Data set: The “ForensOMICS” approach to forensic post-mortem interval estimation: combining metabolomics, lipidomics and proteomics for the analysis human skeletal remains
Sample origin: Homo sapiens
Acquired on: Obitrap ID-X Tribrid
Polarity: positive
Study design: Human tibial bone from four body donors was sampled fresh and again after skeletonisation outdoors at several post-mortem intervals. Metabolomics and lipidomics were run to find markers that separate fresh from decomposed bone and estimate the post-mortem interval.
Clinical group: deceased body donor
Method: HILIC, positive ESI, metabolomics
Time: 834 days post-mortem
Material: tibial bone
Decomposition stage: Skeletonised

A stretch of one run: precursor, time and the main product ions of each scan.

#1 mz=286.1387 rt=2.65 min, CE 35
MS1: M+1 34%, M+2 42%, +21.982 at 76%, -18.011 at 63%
70.0647;100
72.0804;9
86.0596;9
98.0595;35
112.0751;7
126.0545;17
141.9105;5
155.0809;9
155.1171;6
169.0965;13
183.0758;12
183.1123;10
187.1479;5
197.0912;6
201.1227;6
237.8914;5
268.1285;6

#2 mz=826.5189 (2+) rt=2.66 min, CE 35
199.1432;24
227.1381;39
255.1330;24
270.1800;6
312.1905;13
326.2063;100
368.2174;32
387.2233;7
411.2594;82
412.2633;9
425.2742;10
453.2695;21
467.2851;67
496.3119;11
510.3268;11
552.3375;7
566.3525;21
623.3731;13
637.3895;15
651.4053;45
652.4067;7
722.4417;77
723.4440;12
736.4576;38
737.4590;7
797.4730;13
821.5089;87
822.5127;18

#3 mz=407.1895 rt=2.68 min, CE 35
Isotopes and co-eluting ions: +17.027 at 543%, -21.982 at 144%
140.0518;34
156.1787;30
382.8845;31
407.1887;100

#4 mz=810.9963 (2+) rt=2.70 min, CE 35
147.3466;8
147.3559;8
147.3651;7
173.4566;8
173.4634;7
199.1431;27
227.1383;33
255.1330;23
312.1907;43
326.2065;71
368.2167;24
397.2438;7
411.2595;77
453.2699;64
467.2850;10
496.3106;21
538.3198;9
552.3372;32
581.3644;8
623.3740;21
637.3898;48
638.3943;12
708.4245;13
722.4420;100
807.4937;49
808.4930;12
821.5056;11
1555.0563;7

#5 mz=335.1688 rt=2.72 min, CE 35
75.9090;71
115.9377;59
119.9217;60
120.0800;100
299.9289;73
335.1676;93

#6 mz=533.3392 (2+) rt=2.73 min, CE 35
102.0670;10
117.0905;6
124.0799;8
131.0695;6
133.0853;100
134.0886;6
155.0982;8
173.4592;14
177.1114;52
199.1244;22
221.1376;32
229.6511;5
239.1478;6
243.1506;9
278.1469;5
283.1742;10
309.1900;7
327.2004;5
516.3143;6
516.8146;5
524.8265;6
723.4366;5
740.4637;8
784.4870;9
811.4874;6
828.5139;9
829.5168;5
855.5121;5

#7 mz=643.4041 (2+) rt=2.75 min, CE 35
117.0906;7
131.0698;7
133.0853;100
134.0887;7
137.0119;6
173.4586;25
175.0958;5
177.1113;44
199.1245;21
199.6265;6
221.1375;26
243.6524;5
283.1742;9
287.2790;5
309.1893;6
318.0575;5
353.2161;7
496.6131;5
634.8918;6
823.7444;6
872.5372;7
916.5605;7
993.6006;6
1003.1624;7
1004.6177;13
1005.6135;6
1092.6698;8
1269.2089;6

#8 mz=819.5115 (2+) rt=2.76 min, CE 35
173.4584;60
199.1431;56
326.2068;100
326.5782;31
327.2103;77
368.2176;35
411.2602;40
412.2616;76
453.2698;72
454.2726;44
455.2735;32
467.2848;58
608.7661;38
615.5930;34
638.3924;38
639.3990;45
649.5901;34
651.4020;37
723.4440;43
724.4465;64
736.4619;35
809.5065;49
810.5023;35
821.5859;88
823.5168;34
1047.0095;36
1255.9781;38
1475.1367;40

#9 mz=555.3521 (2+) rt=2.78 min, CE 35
133.0853;100
134.0885;8
155.0979;5
172.4237;5
173.4575;63
173.4670;14
175.0956;7
177.1115;45
199.1240;11
221.1377;27
229.6512;8
283.1741;8
309.1910;6
353.2163;8
371.2266;11
402.9427;6
441.2692;7
546.8375;9
547.3353;6
581.3862;6
590.8253;6
608.5295;6
723.4389;9
740.4598;7
763.0847;6
784.4891;12
828.5112;11
855.5187;6

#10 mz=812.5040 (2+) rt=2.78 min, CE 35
199.1434;33
227.1382;47
241.1174;13
255.1332;12
312.1909;62
326.2065;84
354.2016;24
368.2177;15
397.2437;21
411.2595;100
412.2626;13
439.2541;57
453.2698;45
496.3120;26
538.3215;31
552.3380;21
581.3644;9
623.3741;55
637.3896;33
708.4266;82
709.4307;12
722.4422;79
723.4456;13
783.4574;14
793.4788;64
794.4820;11
807.4937;58
808.4966;12

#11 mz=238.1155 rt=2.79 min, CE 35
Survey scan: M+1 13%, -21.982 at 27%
136.8418;5
196.0561;4
197.0403;5
238.1155;100

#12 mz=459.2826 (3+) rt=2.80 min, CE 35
121.6324;12
123.5530;13
134.4922;13
138.9561;14
144.7921;13
148.9898;15
157.4977;16
169.1067;15
173.4564;100
173.4660;51
228.1550;15
228.8800;18
234.1569;18
284.1788;17
572.7424;18
597.5742;16
738.1136;19

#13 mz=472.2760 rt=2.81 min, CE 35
70.0648;40
86.0960;100
104.0841;37
104.8952;40
106.8766;35
136.0750;58
136.8530;34
140.0701;45
252.8716;41
287.9340;37
302.0453;36
320.8655;38

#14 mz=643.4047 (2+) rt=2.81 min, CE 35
124.0801;5
131.0695;10
133.0852;100
146.0933;6
173.4535;6
173.4623;16
177.1113;45
199.1243;12
207.6370;6
221.1374;35
229.6511;10
243.1504;7
265.0345;5
265.1625;7
309.1895;10
319.4660;5
353.2167;9
354.2182;6
397.2443;6
635.3928;9
812.4765;5
900.5387;5
916.5721;6
917.5675;8
1004.6065;10
1048.6407;7
1092.6702;8
1093.6772;6

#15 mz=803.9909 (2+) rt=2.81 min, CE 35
147.3516;20
147.3604;22
147.3692;17
147.3786;13
173.4602;22
199.1435;24
227.1382;29
241.1172;29
270.1800;17
312.1910;47
326.2065;59
354.2021;16
397.2430;20
411.2593;100
439.2553;54
453.2700;34
496.3116;24
538.3217;21
623.3741;44
623.5544;12
637.3903;35
657.1706;12
708.4279;53
722.4431;64
793.4800;45
807.4961;33
821.9001;15
1340.9501;13

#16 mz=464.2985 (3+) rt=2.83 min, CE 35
124.0800;8
131.0697;7
133.0853;100
146.0932;7
155.0986;9
168.1063;7
173.4592;24
177.1115;50
185.6776;5
195.1212;5
199.1243;18
221.1376;31
221.6393;6
259.6496;6
265.1642;9
316.8611;5
345.6982;5
353.2159;8
367.1689;6
397.2437;9
410.0359;5
447.4038;18
547.3305;6
635.3854;6
679.4045;7
690.7486;6
708.7527;6
740.4656;8

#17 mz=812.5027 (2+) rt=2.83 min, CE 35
173.4574;43
199.1432;28
227.1381;44
241.1173;17
255.1329;11
312.1907;61
326.2064;87
354.2015;33
397.2440;20
411.2594;100
439.2539;59
453.2698;49
496.3114;26
538.3221;24
552.3378;17
581.3639;12
623.3742;73
624.3792;12
637.3901;39
708.4264;78
709.4316;17
722.4420;99
723.4451;17
783.4554;17
793.4780;76
794.4814;14
797.4750;11
807.4940;66

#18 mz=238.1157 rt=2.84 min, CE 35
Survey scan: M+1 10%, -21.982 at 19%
71.5132;5
72.2959;4
81.6818;4
84.7351;5
85.4314;5
100.5236;5
106.5294;5
173.4608;73
174.2883;5
176.4579;5
229.6052;5
238.1154;100

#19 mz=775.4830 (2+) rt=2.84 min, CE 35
131.0696;8
133.0853;100
134.0886;7
173.4538;17
173.4652;25
175.0960;5
177.1113;45
199.1244;15
221.1373;33
243.1509;8
251.6640;9
265.1630;6
283.1745;9
353.2168;5
355.0695;8
397.2433;9
766.9702;5
767.4686;15
775.4831;11
1005.6290;5
1075.6508;7
1136.6951;10
1137.6954;8
1180.7222;5
1207.7155;5
1268.7727;5
1269.7758;10
1493.8434;5

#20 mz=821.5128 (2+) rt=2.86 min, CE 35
136.8659;6
140.5123;5
155.4059;5
160.4348;5
161.6305;5
173.4616;100
203.3637;7
215.4645;7
255.1709;8
299.1806;8
342.4601;7
768.4745;7
838.9684;7
1571.3718;8

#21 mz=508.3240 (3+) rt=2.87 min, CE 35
133.0853;100
143.5193;7
155.0986;8
165.2961;8
173.4538;26
173.4632;92
177.1113;65
180.6367;9
199.1244;30
199.6259;13
221.1377;50
243.1510;16
256.6940;8
265.1640;9
309.1897;10
605.2060;10
679.4122;14
923.6232;15
1355.7040;11
1447.8284;10
1480.6434;10

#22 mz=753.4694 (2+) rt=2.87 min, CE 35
129.7845;14
131.8525;12
133.0853;100
149.8964;14
153.5404;15
173.4561;43
177.1113;62
199.1248;15
221.1377;51
229.7544;16
735.2548;18
745.4609;21
802.4528;18
975.2697;20

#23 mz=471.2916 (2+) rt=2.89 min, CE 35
103.5229;4
103.7667;4
104.8484;4
108.6755;5
109.5848;4
133.6878;7
141.8512;6
142.9903;6
150.4155;7
160.9829;6
173.4581;100
182.0495;6
197.5562;7
205.5168;7
206.5902;8
227.1380;17
284.1597;27
285.1622;11
340.3738;7
355.1973;9
356.1999;23
368.9917;7
621.3473;8
661.8350;9
856.2429;10
928.1965;10

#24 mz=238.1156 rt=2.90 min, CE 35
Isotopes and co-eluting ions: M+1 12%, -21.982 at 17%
95.1260;4
95.9243;4
98.1103;4
106.9008;4
107.9906;5
197.0529;7
224.9706;5
238.1155;100

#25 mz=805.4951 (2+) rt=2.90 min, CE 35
199.1432;24
227.1382;35
241.1172;17
312.1909;60
326.2065;63
327.2078;13
354.2014;23
397.2441;28
411.2595;89
412.2623;21
439.2542;65
440.2581;22
453.2701;22
496.3116;24
538.3217;33
539.3246;14
623.3738;65
624.3772;20
637.3875;15
694.4130;16
708.4268;100
709.4308;44
722.4390;18
783.4560;19
793.4782;77
794.4815;39
807.4944;17
808.4969;14

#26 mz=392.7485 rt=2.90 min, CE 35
79.9611;76
84.1096;61
89.0594;100
91.0804;57
106.9395;68
111.9069;69
151.0955;80
160.9772;62
191.2071;76
199.8792;71
278.9770;78
351.9317;72

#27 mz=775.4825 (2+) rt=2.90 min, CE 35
131.0695;10
133.0853;100
134.0887;8
155.0985;9
173.4614;73
175.0951;8
177.1115;58
178.1147;9
199.1245;15
199.6261;9
221.1373;16
243.6521;7
265.1629;9
299.0626;7
309.1895;8
353.2167;9
355.0681;10
397.2440;8
412.3829;7
691.1652;8
767.4720;11
767.9698;9
1048.6439;8
1094.6705;9
1137.7009;12
1181.7291;9
1313.7959;9
1540.6481;7

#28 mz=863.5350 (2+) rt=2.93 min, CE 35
156.1848;12
173.4373;16
173.4497;26
173.4628;100
175.0956;16
177.1114;95
199.1240;23
213.6569;12
221.1376;61
265.1640;19
276.1066;14
283.1739;26
292.0434;12
317.7109;13
379.3905;14
542.7430;14
661.3971;14
729.4761;15
739.0883;14
855.5182;21
856.0085;16
863.5288;27
1312.8076;17
1401.8530;22
1445.8743;22
1470.1426;13
1624.0046;20
1716.9252;14

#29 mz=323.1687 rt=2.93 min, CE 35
74.0006;6
103.9853;8
310.1155;8
323.1681;100

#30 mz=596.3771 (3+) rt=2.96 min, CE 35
147.2962;19
147.3484;25
147.3574;34
147.3661;31
147.3744;23
151.0818;21
151.5787;22
168.1060;25
173.4579;50
174.5332;19
177.1113;100
199.1243;35
221.1377;50
243.1508;22
289.8394;25
465.6553;26
525.4649;25
794.5339;28
1016.2769;35
1127.0792;26
1754.7817;27
